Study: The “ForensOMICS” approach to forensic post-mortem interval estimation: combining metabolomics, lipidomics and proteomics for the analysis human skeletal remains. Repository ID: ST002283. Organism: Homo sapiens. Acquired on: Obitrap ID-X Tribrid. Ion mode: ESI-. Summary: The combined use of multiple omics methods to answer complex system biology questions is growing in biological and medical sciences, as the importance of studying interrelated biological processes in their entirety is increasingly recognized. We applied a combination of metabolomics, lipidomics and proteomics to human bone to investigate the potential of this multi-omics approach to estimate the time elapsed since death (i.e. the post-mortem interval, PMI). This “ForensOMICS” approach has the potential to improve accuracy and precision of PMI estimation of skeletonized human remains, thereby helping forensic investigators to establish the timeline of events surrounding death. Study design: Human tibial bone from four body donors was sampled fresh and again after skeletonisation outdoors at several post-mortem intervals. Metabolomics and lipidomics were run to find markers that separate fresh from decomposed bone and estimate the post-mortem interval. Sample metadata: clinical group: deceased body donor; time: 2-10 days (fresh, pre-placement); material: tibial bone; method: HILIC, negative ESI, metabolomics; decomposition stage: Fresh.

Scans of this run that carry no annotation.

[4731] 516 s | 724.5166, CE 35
100.9337 100
115.9208 63
158.9758 100
178.1343 6
219.8872 5
285.9138 6
303.9211 6
422.9353 5
444.8462 6
521.6218 6
592.7433 6
618.4843 5
629.1734 6
655.3502 5

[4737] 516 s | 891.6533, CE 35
104.1346 40
117.8499 50
153.9156 58
236.7291 80
254.8859 77
267.2329 69
297.8679 71
397.6751 74
586.4566 83
821.3272 93
831.6538 100

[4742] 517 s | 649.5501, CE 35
84.0085 100
84.9754 13
96.9215 16
206.8348 15
224.9288 17
240.1229 19
289.9798 15
325.9965 18
401.0789 16
421.8457 16
564.5346 43
596.0733 20

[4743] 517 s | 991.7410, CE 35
98.9452 19
99.8948 22
100.0318 16
112.9845 25
153.8873 26
155.1069 32
181.0259 29
189.0813 26
209.1162 30
279.2314 100
281.2468 97
283.2621 77
291.2773 29
293.2109 71
746.5442 38
837.5167 36

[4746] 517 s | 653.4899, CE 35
212.1232 86
259.1237 84
413.9817 93
596.4112 100

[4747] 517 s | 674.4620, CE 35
83.9618 15
98.9514 14
141.1786 20
197.0976 16
246.9085 16
303.1949 18
558.4093 100
610.4382 19
674.4625 53

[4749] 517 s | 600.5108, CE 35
132.0697 25
464.2735 63
488.8250 35
503.3828 30
526.3434 32
527.2852 28
554.3234 43
554.3690 75
600.5119 100

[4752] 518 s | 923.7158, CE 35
109.9911 57
114.0290 55
215.9157 80
370.9837 89
471.4405 100

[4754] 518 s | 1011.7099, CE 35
142.0607 59
157.9227 62
213.8842 76
217.2590 74
279.2322 82
487.0479 84
582.2958 96
667.5247 82
789.0551 90
888.3657 100
947.2058 96
1007.9177 90

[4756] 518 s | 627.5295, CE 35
167.9728 88
168.8680 86
191.1818 89
231.9739 86
344.2914 84
587.3042 100
627.5327 95

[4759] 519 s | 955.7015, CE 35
98.8544 8
139.8954 12
168.9256 11
180.0070 12
209.8313 12
233.9669 11
235.8941 13
242.9955 12
262.9106 13
263.9370 11
401.0522 12
777.5413 57
819.5825 23
909.6460 100

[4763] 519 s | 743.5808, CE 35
88.9790 10
105.8660 20
133.0922 17
193.0919 18
226.9575 17
489.1824 21
602.2359 20
697.3803 100
702.0471 24

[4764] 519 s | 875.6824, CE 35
108.9101 1
119.8556 1
143.1340 1
146.9544 1
156.1961 1
168.0419 18
264.2452 2
266.8525 2
285.2417 1
322.7921 1
382.0786 2
443.4042 2
661.4207 2
697.3834 2
815.6609 100
852.6103 2

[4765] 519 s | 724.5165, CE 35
100.9335 96
115.9207 52
127.0138 24
158.9757 100
292.2891 23
311.9295 25
475.1147 32
592.8879 29
643.8182 31

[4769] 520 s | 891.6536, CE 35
99.8839 48
101.0844 44
102.8566 67
132.9324 69
281.2456 100
320.3153 79
624.1113 95
795.7097 85
838.8063 74

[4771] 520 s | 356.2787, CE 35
138.9154 16
161.0934 15
219.9344 14
227.2427 15
245.0202 15
268.9561 15
274.8380 15
289.1788 18
356.2791 100

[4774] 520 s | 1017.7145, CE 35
112.9851 100
123.1584 27
126.9887 33
132.1423 28
150.8972 37
161.1403 32
308.8753 40
378.9640 42
628.1144 45
669.6614 43
859.2620 44

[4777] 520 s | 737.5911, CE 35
97.0654 34
167.9501 40
201.7692 44
245.8410 47
253.9084 47
335.9598 52
384.2825 49
737.5895 100

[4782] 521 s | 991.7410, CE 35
119.9573 11
132.8620 12
160.8519 12
279.2315 48
281.2470 100
283.2628 35
293.2109 23
972.8972 17

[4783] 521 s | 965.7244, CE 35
97.0570 22
106.9545 23
108.9508 20
113.8382 23
117.0511 28
142.8465 31
204.2195 30
207.2572 31
255.2310 100
279.2314 53
281.2464 75
361.1234 35
367.0978 31
391.4592 35
405.9044 33
430.9048 36

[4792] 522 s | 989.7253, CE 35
135.9538 12
156.0381 14
156.9303 13
184.9440 13
260.8951 14
279.2315 35
281.2471 100
285.3207 20
315.7386 17
342.3766 17
367.2104 17
369.3050 16
396.4436 19
447.3956 16
712.6985 17
925.7111 23
943.7832 27

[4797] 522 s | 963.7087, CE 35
140.0948 22
253.2164 40
255.2313 75
279.2327 33
281.2470 100
488.9145 33
535.1721 38
594.5900 28

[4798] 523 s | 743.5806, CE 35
99.9102 13
101.0340 14
108.9253 15
129.0392 18
186.9344 22
371.9235 24
442.9881 24
465.0970 25
578.0726 28
697.3818 100

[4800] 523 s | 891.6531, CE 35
92.8564 23
96.9928 24
146.1827 37
163.8362 48
242.9266 42
260.3212 47
271.3121 52
281.2470 100
527.8321 47
571.2255 49
827.6433 62

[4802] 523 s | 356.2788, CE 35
65.0633 10
67.9490 10
136.0682 11
217.8477 11
258.1234 10
261.7478 11
356.2792 100

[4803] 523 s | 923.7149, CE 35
145.1567 63
159.8804 87
160.9514 61
167.9015 68
174.1841 73
305.7119 76
342.1346 77
368.2988 76
381.4669 81
468.5420 80
624.7559 71
683.6188 100
827.3203 78

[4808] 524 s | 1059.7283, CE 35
104.9582 44
115.1286 40
126.1674 42
133.9697 46
141.0164 50
160.0007 51
167.8172 59
171.1166 59
209.1457 58
257.1937 72
270.2794 65
301.6888 60
307.9200 63
481.2633 75
493.7644 70
1015.8207 100

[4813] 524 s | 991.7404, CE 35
120.1161 13
120.9263 19
155.1068 34
161.0202 19
279.2314 53
281.0733 24
281.2468 100
283.2625 35
291.0242 21
293.2107 31
327.7076 22
601.9108 24
649.5032 31

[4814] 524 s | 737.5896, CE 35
85.9483 41
87.9188 39
101.9848 55
112.9411 51
137.8614 63
152.9830 74
205.0855 78
242.8293 87
249.7293 100
308.7832 84
357.3160 84
412.9724 100

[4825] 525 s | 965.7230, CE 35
114.1344 42
118.1150 41
255.2317 100
260.9079 59
296.0738 60
354.3934 80
458.1741 61
681.8642 78
729.6468 65

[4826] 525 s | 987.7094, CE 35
188.9664 19
245.7419 16
279.2314 87
281.2468 100
414.7280 23
422.4246 21
529.5432 18
636.6908 22
730.1125 21
865.6558 55
922.0760 20
923.6926 33
941.7828 66

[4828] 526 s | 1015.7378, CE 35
112.9849 100
314.7110 26
343.1010 27
526.3179 31
715.7728 33

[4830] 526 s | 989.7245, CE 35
110.0136 10
126.8680 12
149.0804 14
161.0600 14
169.1960 14
195.2196 15
279.2313 27
281.2468 100
803.7021 19

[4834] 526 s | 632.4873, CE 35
174.0078 15
183.1325 15
356.2792 100
490.8028 15
505.1927 15

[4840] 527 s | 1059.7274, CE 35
112.9847 84
255.0007 49
653.5711 60
858.8272 79
1015.8304 100

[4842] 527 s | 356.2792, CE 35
112.0165 66
129.9287 72
174.9678 67
261.3072 77
296.9162 68
308.7600 65
321.0923 72
325.7006 100

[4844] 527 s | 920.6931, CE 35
100.9329 5
115.9198 4
121.0747 4
158.9746 6
403.1312 7
741.6019 21
742.6071 100
779.9969 6
874.7030 28
896.6815 7

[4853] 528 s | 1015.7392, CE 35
112.9847 100
130.0660 28
149.8786 31
211.0820 38
237.8787 44
264.1754 42
402.1929 43
444.0799 42

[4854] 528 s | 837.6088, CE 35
94.8874 56
135.1263 60
148.9760 70
168.1923 75
173.8929 71
283.3167 88
367.8340 100
406.7739 91
436.1258 91
459.8440 89

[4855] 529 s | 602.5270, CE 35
76.0346 97
239.1074 97
310.9090 91
316.0802 100
359.7587 95
529.0637 95
